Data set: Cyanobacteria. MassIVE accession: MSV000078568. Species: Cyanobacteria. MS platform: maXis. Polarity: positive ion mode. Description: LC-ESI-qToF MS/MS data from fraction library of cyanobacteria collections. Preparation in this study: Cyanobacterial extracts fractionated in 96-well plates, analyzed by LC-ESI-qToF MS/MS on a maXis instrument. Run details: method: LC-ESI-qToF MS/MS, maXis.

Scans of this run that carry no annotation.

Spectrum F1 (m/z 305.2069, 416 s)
103.0501 46
153.0881 52
185.1339 43
191.1406 79
194.0898 48
241.1916 44
273.1923 48
275.1966 49
303.1941 381
305.2086 999

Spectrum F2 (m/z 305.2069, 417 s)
105.0695 55
121.1016 47
155.1066 31
193.0881 28
247.1722 24
275.1957 57
289.2188 28
294.2106 24
303.1912 191
305.2085 999

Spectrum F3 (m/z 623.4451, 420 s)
221.1144 645
222.1170 83
323.2200 999
324.2223 206
325.2255 56

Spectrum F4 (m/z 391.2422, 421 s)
221.1142 233
222.1143 100
237.1449 60
262.1781 65
323.2189 778
324.2211 161
345.1988 235
374.2456 64
389.2259 120
391.2435 999

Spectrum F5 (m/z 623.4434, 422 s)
152.1193 50
221.1143 638
221.1804 42
222.1166 87
259.7188 43
323.2189 999
324.2209 172
325.2261 55
342.1473 42
347.2205 76

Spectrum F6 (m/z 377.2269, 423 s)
147.1237 92
216.1097 106
261.1783 124
277.1723 83
279.1539 88
280.1564 166
346.2350 90
375.2050 249
375.2519 265
377.2303 999

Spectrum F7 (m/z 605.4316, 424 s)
221.1144 114
301.2090 58
303.1927 80
305.2089 999
306.2136 354
307.2151 111
321.1826 70
323.2196 121
332.2087 74
605.4254 59

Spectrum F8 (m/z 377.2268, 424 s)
189.1631 71
223.1321 83
225.1046 74
249.1390 108
279.1536 409
307.2106 134
321.6729 83
337.1327 74
375.2488 307
377.2288 999

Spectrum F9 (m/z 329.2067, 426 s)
110.1091 82
131.0862 136
133.1017 119
143.0908 99
151.1142 81
234.1492 91
246.9464 78
271.2104 81
327.2182 81
329.2085 999

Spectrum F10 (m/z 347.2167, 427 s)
94.9830 37
205.1199 35
221.1133 46
223.1027 36
260.1768 43
277.1529 35
301.1697 37
304.1175 37
345.2090 110
347.2202 999

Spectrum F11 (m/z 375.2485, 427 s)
137.1332 83
173.0272 93
223.1274 65
302.6823 76
305.2104 91
306.2179 70
312.9905 70
329.2019 119
373.2415 94
375.2499 999

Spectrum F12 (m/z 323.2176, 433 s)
149.0945 98
180.1120 72
193.0842 999
194.0893 65
221.1160 489
222.1196 51
249.1475 47
305.2092 95
321.2411 725
323.2178 410

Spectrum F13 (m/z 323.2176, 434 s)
95.0896 103
192.1134 98
193.0828 231
194.0901 111
221.1154 814
222.1155 133
305.2068 138
307.1271 97
321.2392 999
323.2166 450

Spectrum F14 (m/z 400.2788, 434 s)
215.1246 91
230.9353 91
245.2232 103
273.1772 155
284.1581 105
288.9456 93
321.2392 179
332.1122 91
333.2415 342
400.2810 999

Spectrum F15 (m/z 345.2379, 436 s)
110.9714 58
195.1112 64
208.0980 74
299.2430 67
303.2260 63
316.1250 61
328.2461 75
343.1419 65
343.1787 95
345.2397 999

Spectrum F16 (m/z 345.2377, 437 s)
105.0337 23
134.1041 15
147.0467 16
154.8318 14
240.9477 14
282.2028 18
295.1025 15
298.1259 14
303.1678 16
345.2405 999

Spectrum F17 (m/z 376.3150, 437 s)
139.0795 67
146.1238 131
159.1159 109
166.1438 76
186.1292 71
225.1711 79
291.0851 74
305.2507 95
314.2107 60
376.3201 999

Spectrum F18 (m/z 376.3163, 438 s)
146.1189 38
195.1366 31
207.0889 31
225.0963 34
235.1285 32
239.1375 42
332.8532 33
343.1646 30
374.2384 38
376.3198 999

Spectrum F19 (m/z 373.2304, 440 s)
195.1417 165
207.1084 171
231.1197 162
277.1128 162
293.2548 159
330.1974 205
331.1861 250
347.2204 165
371.1991 168
373.2320 999

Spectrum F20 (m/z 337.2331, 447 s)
121.0616 81
149.0939 355
193.1205 82
194.1275 210
222.1636 83
223.1300 164
249.1470 230
263.1616 361
319.2242 193
337.2350 999

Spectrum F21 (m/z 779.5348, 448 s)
319.2338 207
337.2336 999
338.2423 199
339.2382 159
351.1568 181
352.1619 352
353.1770 248
408.2268 286
409.2254 248
465.2942 719

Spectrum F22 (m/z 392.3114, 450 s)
164.1056 105
178.1207 83
192.1357 81
221.1748 519
222.1801 119
236.1637 77
250.1770 160
293.1730 126
374.3009 204
392.3128 999

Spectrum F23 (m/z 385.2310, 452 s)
217.0549 116
218.0578 173
219.1012 117
259.0973 489
260.0950 149
274.1171 336
315.1599 120
330.1836 999
331.1864 215
332.1888 124

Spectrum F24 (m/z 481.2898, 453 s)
295.0939 313
313.1044 474
351.1569 681
367.1502 330
368.1586 999
369.1661 779
407.2163 680
424.2187 364
425.2290 509
448.2907 316

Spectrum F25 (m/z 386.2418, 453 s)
200.0407 69
213.0966 78
218.0539 102
259.0963 296
273.1151 51
274.1188 164
315.1619 47
330.1816 999
331.1875 238
386.2461 47

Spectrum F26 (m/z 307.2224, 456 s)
121.1020 206
135.1173 287
151.1161 182
161.1387 182
179.1441 999
277.2154 991
278.2168 217
305.2058 293
305.2478 153
307.2244 797

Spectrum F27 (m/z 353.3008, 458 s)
142.1589 81
175.1541 118
209.1539 65
210.1887 70
227.1848 68
319.2213 62
331.3001 77
335.2933 75
351.2560 68
353.3027 999

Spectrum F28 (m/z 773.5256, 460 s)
296.1028 58
331.2234 999
332.2268 335
351.1524 65
352.1610 160
353.1711 137
408.2297 159
409.2305 129
465.2960 393
466.3012 163

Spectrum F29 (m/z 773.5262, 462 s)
297.1090 88
331.2251 999
332.2296 232
351.1560 114
352.1631 98
353.1726 142
408.2256 182
409.2329 106
465.2975 383
466.2993 130

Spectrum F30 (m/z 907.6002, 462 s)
297.1084 221
351.1552 130
352.1618 236
353.1690 279
354.1832 85
408.2270 325
409.2309 226
465.2959 999
466.3018 306
907.6050 75

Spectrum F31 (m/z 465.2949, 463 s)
295.0952 85
296.0991 79
297.1077 80
351.1577 113
352.1631 212
353.1718 283
408.2294 314
409.2342 419
410.2383 133
465.2980 999

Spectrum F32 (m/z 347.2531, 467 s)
169.0839 40
188.0158 42
290.1657 39
312.1748 46
327.2345 50
328.2218 54
328.7232 42
340.9122 50
345.2106 52
347.2546 999

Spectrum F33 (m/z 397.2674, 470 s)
231.0998 48
277.1894 53
331.2278 74
332.2286 60
333.2364 133
334.2471 59
379.2139 50
395.2286 50
395.2582 125
397.2700 999

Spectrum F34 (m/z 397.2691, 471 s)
107.0873 45
135.1199 42
217.1202 60
233.1166 54
273.1449 41
322.2126 50
329.2478 46
331.2257 56
394.7518 40
397.2719 999

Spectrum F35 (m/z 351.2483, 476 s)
149.0942 387
207.1376 171
208.1464 350
223.1303 187
235.1288 182
249.1446 248
263.1624 196
277.1711 237
333.2438 400
351.2521 999

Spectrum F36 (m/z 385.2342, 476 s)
259.1642 84
287.1747 97
299.1576 142
301.1756 132
311.1664 92
313.1490 82
328.1644 316
329.1783 137
366.3213 80
385.2357 999

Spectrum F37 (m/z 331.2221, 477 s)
95.0868 62
111.0805 69
123.1251 58
137.1310 112
147.1159 109
152.1144 59
155.1166 67
251.2380 69
281.2069 59
331.2257 999

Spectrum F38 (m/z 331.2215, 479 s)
147.1149 68
169.1201 51
183.1389 152
201.1507 117
215.1648 91
219.0660 97
251.1971 60
279.2320 152
293.2471 73
331.2239 999

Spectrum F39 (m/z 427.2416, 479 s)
101.0116 68
104.9521 60
201.0953 81
249.1465 88
301.0782 68
329.1562 72
351.2478 324
352.2525 146
384.1009 64
427.2430 999

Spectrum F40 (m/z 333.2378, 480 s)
144.0856 61
167.1249 72
199.2505 62
202.1264 70
203.0954 67
261.1900 70
271.1191 72
303.1465 78
331.2262 965
333.2359 999

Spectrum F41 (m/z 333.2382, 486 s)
221.1167 13
331.2248 304
333.2416 999

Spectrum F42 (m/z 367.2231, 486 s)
196.1305 83
201.0577 229
243.0894 123
255.0986 79
257.1180 566
258.1182 186
313.1797 999
313.2305 99
314.1815 225
360.2817 83

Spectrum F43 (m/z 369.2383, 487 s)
171.0721 75
201.0546 393
211.0662 65
226.1068 62
229.1246 65
257.1169 888
258.1198 129
259.1240 79
313.1791 999
314.1848 164

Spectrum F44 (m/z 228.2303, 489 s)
95.0866 87
158.9608 116
164.0692 82
168.1065 97
176.1222 100
184.9034 82
195.1267 88
202.1194 137
219.9167 99
228.2314 999

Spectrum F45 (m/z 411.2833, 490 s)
143.0885 60
154.0670 69
173.1396 59
202.0905 72
333.2402 140
345.2403 296
346.2420 109
391.7516 66
409.1961 71
411.2868 999

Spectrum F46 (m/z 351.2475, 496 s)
152.0505 71
177.1285 110
180.1121 183
181.1152 102
221.1136 464
222.1227 108
249.1454 300
251.1495 108
349.2706 999
351.2503 345

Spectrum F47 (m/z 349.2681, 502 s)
137.0612 74
180.1144 77
193.0879 103
221.1148 310
235.1388 77
249.1474 99
309.2648 74
325.6953 83
347.2177 117
349.2699 999

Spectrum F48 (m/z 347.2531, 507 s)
135.0760 78
135.9959 72
150.1131 72
202.8686 86
218.0805 88
247.2005 75
268.7094 83
279.1680 91
345.2379 734
347.2566 999

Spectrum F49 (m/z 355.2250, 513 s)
113.0589 92
129.0720 114
163.1045 96
171.1343 82
216.0745 96
227.0561 89
288.9203 185
308.1326 86
331.3004 87
355.2269 999

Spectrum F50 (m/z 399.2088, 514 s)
156.1419 52
172.0676 34
243.0681 41
286.2993 33
307.6715 36
367.6778 35
383.2370 34
384.2990 36
397.3074 72
399.2115 999

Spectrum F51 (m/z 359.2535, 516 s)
137.0590 74
145.1007 76
147.1241 73
183.1409 73
216.9009 71
288.9235 79
326.2129 83
330.1503 73
331.1781 83
359.2572 999

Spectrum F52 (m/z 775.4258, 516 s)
156.1374 61
351.2510 75
352.2503 49
359.2552 54
366.2758 48
398.3875 48
399.2126 999
400.2129 239
401.2101 209
606.2626 44

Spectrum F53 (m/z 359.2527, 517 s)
121.0690 85
158.9629 82
220.9380 164
282.8922 77
294.9078 93
311.1209 77
331.8848 85
357.1960 108
357.2271 103
359.2551 999

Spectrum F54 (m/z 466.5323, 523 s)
137.0517 81
191.0487 76
243.1427 76
288.1513 81
293.1426 88
352.2805 97
446.2772 80
463.2743 107
464.3722 75
466.5364 999

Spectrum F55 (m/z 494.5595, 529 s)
118.1260 93
218.9396 95
220.9350 93
242.2902 98
314.1856 95
408.2308 114
408.8228 110
416.1189 96
439.2368 93
494.5669 999

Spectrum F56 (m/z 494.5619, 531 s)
172.8178 102
197.0260 100
225.1109 121
311.1622 108
348.2638 111
412.2988 96
476.2115 102
479.2785 108
491.5037 111
494.5631 999

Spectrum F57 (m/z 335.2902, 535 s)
109.1087 23
151.0753 23
173.9998 22
193.1424 26
207.2089 34
303.2324 127
304.2490 34
333.1632 34
333.2433 88
335.2924 999

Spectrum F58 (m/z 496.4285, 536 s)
331.2658 107
331.7784 102
341.2840 97
341.7883 166
350.7787 170
353.3144 118
367.2541 123
369.2624 97
492.9161 102
494.5616 999

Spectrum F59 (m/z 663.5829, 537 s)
331.2783 60
335.2910 999
336.2955 282
337.2852 60
340.2800 68
341.2903 59
351.2873 333
352.2906 216
369.2654 104
487.9247 75

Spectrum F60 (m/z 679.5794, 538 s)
185.1421 57
235.1344 64
283.2915 60
296.7184 56
305.1428 57
312.2977 62
351.2867 999
352.2912 169
379.2132 71
392.3135 111

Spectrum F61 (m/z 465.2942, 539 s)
203.0661 40
243.1358 67
353.1727 56
393.2043 37
394.2052 53
407.2279 34
408.2246 230
409.2349 156
410.2373 43
465.2992 999

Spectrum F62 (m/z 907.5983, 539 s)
226.9495 66
407.2282 76
408.2277 384
409.2246 77
462.3152 66
464.2807 69
465.2958 999
466.3025 379
466.5328 139
555.2685 65

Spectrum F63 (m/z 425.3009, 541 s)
288.9239 179
313.1819 113
315.1927 61
323.2381 61
341.2456 82
369.2422 358
370.2463 127
371.2594 178
397.3031 57
425.3053 999

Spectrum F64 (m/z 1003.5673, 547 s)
158.9671 127
311.1181 141
459.2258 130
545.2723 250
709.3785 261
782.0748 125
970.5649 248
971.5801 174
972.5604 226
1003.5708 999

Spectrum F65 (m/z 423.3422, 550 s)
142.9436 85
173.1399 75
197.0596 73
255.1397 90
284.0980 77
288.9256 107
322.1021 84
356.1828 75
364.6656 77
423.3446 999

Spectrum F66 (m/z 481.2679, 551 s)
398.2679 86
407.1988 208
409.2055 80
410.1925 80
424.2008 92
448.2733 999
449.2751 353
450.2690 259
479.2776 232
479.3248 104

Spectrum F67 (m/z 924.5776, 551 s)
407.2049 102
448.2732 456
449.2757 230
451.2722 77
479.2612 71
481.2711 999
482.2760 421
483.2767 176
922.0092 143
923.0026 152

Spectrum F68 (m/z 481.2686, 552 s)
219.1696 79
279.9703 87
346.0689 96
407.1945 172
408.2104 157
448.2741 999
449.2812 282
451.2694 93
479.2803 337
481.2726 629

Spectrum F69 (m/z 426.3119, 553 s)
243.1019 229
244.1044 144
258.1325 93
299.1660 304
300.1629 124
314.1870 257
355.2252 188
370.2510 999
371.2523 189
381.3091 100

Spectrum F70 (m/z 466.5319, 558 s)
214.2468 65
226.9481 48
270.3003 47
335.1588 48
391.2148 56
392.2229 62
427.3626 43
463.2772 228
464.2861 162
466.5348 999

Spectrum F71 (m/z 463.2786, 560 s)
255.1310 24
356.1113 18
378.2293 24
402.1535 18
407.2201 19
432.2976 37
433.3062 19
448.2760 21
460.2939 19
463.2814 999

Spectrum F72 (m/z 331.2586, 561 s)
128.9568 92
136.9609 90
183.1218 106
227.0654 87
263.2013 89
266.0375 96
273.1748 121
309.1435 111
314.1751 113
331.2607 999

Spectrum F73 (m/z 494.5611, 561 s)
205.0659 67
226.9522 166
238.9097 69
334.8642 72
375.3740 67
376.8679 77
383.2039 67
447.2445 70
486.3419 104
494.5648 999

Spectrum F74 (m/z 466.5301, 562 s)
156.0999 58
191.0847 60
218.9279 52
233.2462 57
274.0605 60
408.2035 73
431.0952 52
463.2812 138
464.2899 158
466.5334 999

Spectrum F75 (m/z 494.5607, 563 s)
189.0870 97
226.9563 164
231.1687 93
257.0860 95
288.9259 319
393.2353 172
441.2123 91
456.1191 99
492.5446 123
494.5678 999

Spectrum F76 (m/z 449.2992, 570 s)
226.9527 28
337.1799 156
338.1817 52
377.2119 135
378.2122 51
392.2335 485
393.2406 533
394.2440 128
447.2882 83
449.3046 999

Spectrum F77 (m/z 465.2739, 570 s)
214.2477 121
242.2842 146
408.2119 535
409.2106 197
412.2314 110
452.1796 128
459.1723 375
460.1629 110
463.2784 153
465.2762 999

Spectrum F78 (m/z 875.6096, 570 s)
337.1785 202
338.1829 55
392.2332 635
393.2400 463
394.2441 134
449.3040 999
450.3081 316
451.3127 57
491.3348 58
875.6118 47

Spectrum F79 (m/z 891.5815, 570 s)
408.2043 195
409.2136 165
465.2784 999
466.2806 301
467.2787 108
468.2852 44

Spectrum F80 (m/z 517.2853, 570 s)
274.0659 154
392.2345 555
393.2435 318
414.2151 759
415.2188 327
449.3018 786
450.3083 408
471.2872 999
472.2812 620
515.3618 134

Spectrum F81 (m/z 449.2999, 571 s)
337.1777 114
338.1802 61
377.2122 129
378.2094 60
392.2335 565
393.2391 644
394.2444 128
395.2426 84
447.2801 69
449.3027 999

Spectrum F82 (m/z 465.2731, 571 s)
135.0528 114
256.1461 130
319.2042 106
391.2992 106
408.2048 169
409.2160 332
410.2150 139
459.1727 216
463.2852 143
465.2771 999

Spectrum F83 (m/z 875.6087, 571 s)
337.1743 232
338.1820 72
392.2313 616
393.2385 426
394.2444 195
449.3013 999
450.3015 426
465.2689 48
467.3158 65
490.3278 49

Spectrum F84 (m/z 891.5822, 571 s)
408.2066 241
409.2110 156
463.2860 44
465.2760 999
466.2776 305
466.5274 56
467.2807 188
468.2749 65

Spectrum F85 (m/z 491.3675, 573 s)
249.1095 510
271.1127 244
288.9302 270
392.2262 635
393.2384 798
409.8455 266
445.2213 343
449.3039 999
450.2983 506
491.3612 622

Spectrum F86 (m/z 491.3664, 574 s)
128.0590 500
149.0583 999
287.2203 528
333.2714 509
377.2201 624
392.2287 624
393.2379 500
400.3245 490
450.2988 692
465.2058 538

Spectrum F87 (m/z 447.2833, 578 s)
163.0818 59
226.9541 87
242.9443 62
378.2097 73
392.2311 128
393.2398 189
432.2942 63
445.2762 92
445.3147 82
447.2860 999

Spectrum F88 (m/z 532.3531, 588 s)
95.0526 148
223.0991 131
226.9494 142
362.9232 140
430.9126 126
445.3800 124
466.3022 153
489.8005 172
529.3594 133
532.3541 999

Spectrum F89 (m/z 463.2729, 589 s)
137.0582 676
158.9720 591
165.0851 760
242.3017 999
246.9837 760
262.9129 689
299.2113 647
328.2237 633
401.3543 661
460.2920 689

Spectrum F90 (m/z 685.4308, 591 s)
158.9633 96
297.2807 96
313.1598 98
367.2357 87
430.9022 89
431.1899 91
547.2021 93
550.7416 102
607.4725 106
685.4333 999

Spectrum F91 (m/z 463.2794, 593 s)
199.0313 396
209.0868 388
221.0678 482
227.1850 396
329.2674 422
339.2274 542
409.2368 405
419.2897 999
429.3770 542
437.2961 465

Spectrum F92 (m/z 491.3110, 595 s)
191.1447 263
226.9449 223
404.4071 250
431.2055 227
435.9342 227
452.2917 245
488.3333 361
488.8314 999
489.3233 375
491.3039 339

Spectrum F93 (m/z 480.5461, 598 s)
199.1522 79
265.1161 77
342.1916 79
413.2523 85
414.3991 94
423.2279 90
441.3329 412
442.3352 107
450.2589 84
480.5503 999

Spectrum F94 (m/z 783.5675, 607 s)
226.9483 51
301.1420 64
393.2964 999
394.2983 215
413.2649 607
414.2712 140
415.2705 52

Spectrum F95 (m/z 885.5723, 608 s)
226.9514 44
301.1351 52
413.2631 356
414.2664 69
494.5628 287
495.2995 999
495.5680 125
496.3010 371
497.3024 72
511.2675 42

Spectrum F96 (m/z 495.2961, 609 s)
226.9544 183
270.3125 82
287.8005 48
358.1467 45
362.9315 100
380.8546 46
389.0944 58
440.8280 54
493.4657 49
495.3013 999

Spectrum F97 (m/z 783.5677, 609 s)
158.9618 42
302.1450 49
393.2968 999
394.3006 184
413.2654 532
414.2685 132
781.5159 53

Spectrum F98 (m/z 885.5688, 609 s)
226.9549 141
410.4783 69
413.2635 694
414.2670 240
494.5647 485
495.2996 999
495.3754 63
495.5652 147
496.3061 346
885.5697 77

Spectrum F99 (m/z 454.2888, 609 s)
320.8926 42
384.4130 49
413.2643 999
414.2716 400
414.9792 46
415.2760 94
415.4700 42
451.3763 91
452.3787 110
452.4140 54

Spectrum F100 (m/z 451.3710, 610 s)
273.1911 73
325.1670 70
399.1020 72
412.4606 85
413.2646 939
414.2707 168
423.2747 80
436.3279 68
448.7608 91
451.3726 999

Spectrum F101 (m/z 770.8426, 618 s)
96.9662 162
153.0932 117
158.9639 246
226.9520 999
362.9246 203
430.9130 300
498.9029 404
566.8915 221
634.8781 294
702.8536 177

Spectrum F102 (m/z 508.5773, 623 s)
226.9522 194
256.2732 93
306.9032 220
306.9320 101
427.2734 123
438.0538 99
442.8700 112
464.9612 101
470.1256 112
508.5752 999

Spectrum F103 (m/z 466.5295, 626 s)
99.0782 49
226.9485 57
238.2449 49
242.2842 57
264.9308 45
270.3177 46
427.7364 48
431.2838 53
464.2339 46
466.5321 999

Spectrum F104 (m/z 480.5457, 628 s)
149.0203 65
166.0873 72
226.9485 62
256.3048 68
413.2725 62
414.2770 75
441.2915 87
477.7835 84
478.5464 68
480.5517 999

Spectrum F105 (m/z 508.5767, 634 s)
237.1101 68
270.3146 73
284.2992 72
284.3361 65
306.8981 79
394.3052 82
489.8127 73
492.5678 67
505.2907 67
508.5778 999

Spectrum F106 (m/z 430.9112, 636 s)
70.0514 67
90.9765 95
158.9631 135
176.9783 69
226.9502 999
227.9504 76
362.9212 124
429.1894 76
429.3062 85
429.3569 72

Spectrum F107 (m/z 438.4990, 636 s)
212.2404 45
300.9725 47
316.1696 42
325.1544 41
389.1780 52
417.3272 63
422.1593 43
435.1974 45
436.4564 52
438.4990 999

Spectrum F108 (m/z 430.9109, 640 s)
158.9616 151
226.9515 999
227.9590 60
252.8717 50
294.9401 133
319.2017 45
320.8619 66
428.2229 50
428.3094 55
429.3182 108

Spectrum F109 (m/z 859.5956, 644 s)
226.9542 402
351.2541 100
438.5013 444
439.2997 153
439.5001 159
441.2969 999
442.3034 171
442.3629 104
445.3286 106
728.7929 116

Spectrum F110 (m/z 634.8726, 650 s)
158.9676 327
217.9217 108
226.9519 999
294.9383 132
362.9272 941
363.9304 149
418.1593 111
430.9141 615
431.9236 137
570.3673 162

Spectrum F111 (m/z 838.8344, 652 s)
226.9497 999
294.9326 319
335.9779 112
362.9248 181
430.9104 391
498.8981 121
569.3908 109
634.8701 179
702.8575 195
835.4835 119

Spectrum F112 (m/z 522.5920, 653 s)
226.9486 60
270.3183 54
292.3073 50
320.8548 57
321.8662 47
388.8508 172
441.2881 56
456.8356 55
520.5840 84
522.5955 999

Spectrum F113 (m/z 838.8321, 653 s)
158.9620 292
226.9497 999
362.9249 263
430.9132 450
441.2934 141
566.8885 390
567.8966 129
702.8616 280
706.6235 131
770.8629 127

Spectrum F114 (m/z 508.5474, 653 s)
147.0339 74
226.9515 115
256.2673 93
323.8320 80
354.3544 82
369.8975 71
373.9662 89
441.2935 324
442.3007 187
508.5464 999

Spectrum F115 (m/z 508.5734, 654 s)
226.9539 99
254.2754 68
256.2643 117
270.9781 68
306.8924 133
441.2993 417
442.2969 156
489.2997 72
506.5664 83
508.5697 999

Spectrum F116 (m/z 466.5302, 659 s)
127.1537 89
158.9682 92
173.1346 87
226.9512 133
293.2892 85
310.9937 94
329.2495 83
354.7903 83
464.5341 98
466.5339 999

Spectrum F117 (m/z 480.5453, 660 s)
127.1083 118
243.2928 87
243.9389 85
315.1683 92
320.8624 83
357.2818 87
371.1773 98
441.2993 743
442.2970 116
480.5506 999

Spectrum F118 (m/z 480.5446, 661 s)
226.9470 45
256.3019 48
271.0903 50
332.6721 43
405.3298 43
425.4774 53
441.2970 365
442.2978 100
478.3112 89
480.5499 999
